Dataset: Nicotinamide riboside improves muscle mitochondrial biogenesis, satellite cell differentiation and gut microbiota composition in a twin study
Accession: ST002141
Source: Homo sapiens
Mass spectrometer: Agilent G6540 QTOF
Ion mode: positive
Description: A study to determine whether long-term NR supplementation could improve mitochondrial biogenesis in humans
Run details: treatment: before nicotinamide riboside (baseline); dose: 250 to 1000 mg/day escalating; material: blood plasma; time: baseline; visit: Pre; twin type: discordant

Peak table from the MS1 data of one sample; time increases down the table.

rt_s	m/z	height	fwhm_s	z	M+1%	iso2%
200	383.399	5.6e2	15	-	-	-
200	156.112	5.4e2	14	-	-	-
200	289.292	4.3e2	12	-	-	-
200	272.257	4.2e2	10	-	-	-
200	352.308	3.9e2	6	-	-	-
200	186.122	3.9e2	6	-	-	-
200	347.315	4.3e2	6	-	-	-
200	350.291	4.2e2	9	-	-	-
201	746.565	4.4e2	15	-	-	-
201	281.089	4.8e2	6	-	-	-
201	375.097	3.6e2	7	-	-	-
202	196.125	5.2e2	6	-	-	-
202	81.987	4.4e2	5	-	-	-
202	153.138	4.0e2	10	-	-	-
203	688.519	6.4e2	6	-	-	-
203	402.103	5.9e2	5	-	-	-
203	606.389	4.7e2	4	-	-	-
203	155.116	4.0e2	3	-	-	-
203	223.217	5.4e2	9	-	-	-
203	210.163	5.2e2	7	-	-	-
203	213.147	4.6e2	2	-	-	-
204	114.091	4.8e2	7	-	-	-
204	243.205	5.0e2	12	-	-	-
204	369.346	3.7e2	6	-	-	-
205	185.164	5.0e2	9	-	-	-
205	537.395	4.1e2	28	-	-	-
205	131.929	4.0e2	4	-	-	-
205	223.991	3.9e2	6	-	-	-
205	153.104	3.6e2	4	-	-	-
206	145.076	4.3e2	2	-	-	-
206	283.175	5.4e2	5	-	-	-
206	440.383	5.3e2	10	-	-	-
206	572.460	3.9e2	12	-	-	-
207	242.222	6.6e2	12	-	-	-
207	568.297	6.5e2	16	-	-	-
207	410.347	4.6e2	17	-	-	-
207	312.158	3.9e2	10	-	-	-
207	222.113	3.8e2	4	-	-	-
208	127.086	5.4e2	18	-	-	-
208	344.229	5.3e2	24	-	-	-
208	141.102	4.1e2	12	-	-	-
208	372.274	4.6e2	13	-	-	-
208	319.285	4.5e2	12	-	-	-
208	251.156	4.0e2	6	-	-	-
209	184.933	6.4e2	6	-	-	-
209	364.305	4.9e2	16	-	-	-
209	270.317	4.1e2	10	-	-	-
209	174.127	7.7e2	4	-	-	-
209	378.322	6.9e2	12	-	-	-
209	585.475	6.1e2	6	-	-	-
209	282.281	5.9e2	6	-	-	-
209	262.253	5.8e2	3	-	-	-
209	174.954	4.7e2	9	-	-	-
209	228.231	4.7e2	10	-	-	-
210	186.930	4.1e2	4	-	-	-
211	385.346	7.9e2	7	-	-	-
211	322.286	7.1e2	11	-	-	-
211	126.055	6.5e2	10	-	-	-
211	89.060	5.3e2	8	-	-	-
211	454.371	5.1e2	9	-	-	-
211	665.459	4.5e2	18	-	-	-
211	111.091	4.5e2	16	-	-	-
211	214.181	5.7e2	4	-	-	-
211	162.129	4.0e2	9	-	-	-
212	199.129	7.6e2	11	-	-	-
212	283.174	7.1e2	6	-	-	-
212	157.169	5.0e2	11	-	-	-
212	148.111	4.4e2	9	-	-	-
212	229.198	6.6e2	18	-	-	-
212	208.131	3.9e2	6	-	-	-
213	201.104	6.5e2	7	-	-	-
213	702.535	5.8e2	32	-	-	-
213	218.076	5.0e2	9	-	-	-
213	629.502	4.4e2	9	-	-	-
214	131.162	4.1e2	21	-	-	-
214	422.350	3.7e2	7	-	-	-
214	356.078	4.2e2	9	-	-	-
214	364.144	4.0e2	13	-	-	-
215	601.471	5.5e2	35	-	-	-
215	202.180	4.6e2	18	-	-	-
215	440.381	4.5e2	6	-	-	-
215	498.401	3.6e2	6	-	-	-
215	358.093	7.1e2	29	-	-	-
215	109.076	5.5e2	26	-	-	-
215	155.118	5.1e2	7	-	-	-
215	272.256	4.4e2	9	-	-	-
216	659.512	6.0e2	12	-	-	-
216	289.292	4.8e2	17	-	-	-
216	326.343	3.9e2	4	-	-	-
216	396.354	3.9e2	6	-	-	-
216	408.331	3.7e2	9	-	-	-
217	708.497	5.2e2	5	-	-	-
217	111.055	4.4e2	6	-	-	-
217	280.237	4.3e2	13	-	-	-
217	586.464	4.3e2	11	-	-	-
217	484.408	4.1e2	4	-	-	-
217	508.576	3.8e2	5	-	-	-
217	615.484	6.8e2	13	-	-	-
217	383.397	6.2e2	7	-	-	-
217	131.929	5.1e2	10	-	-	-
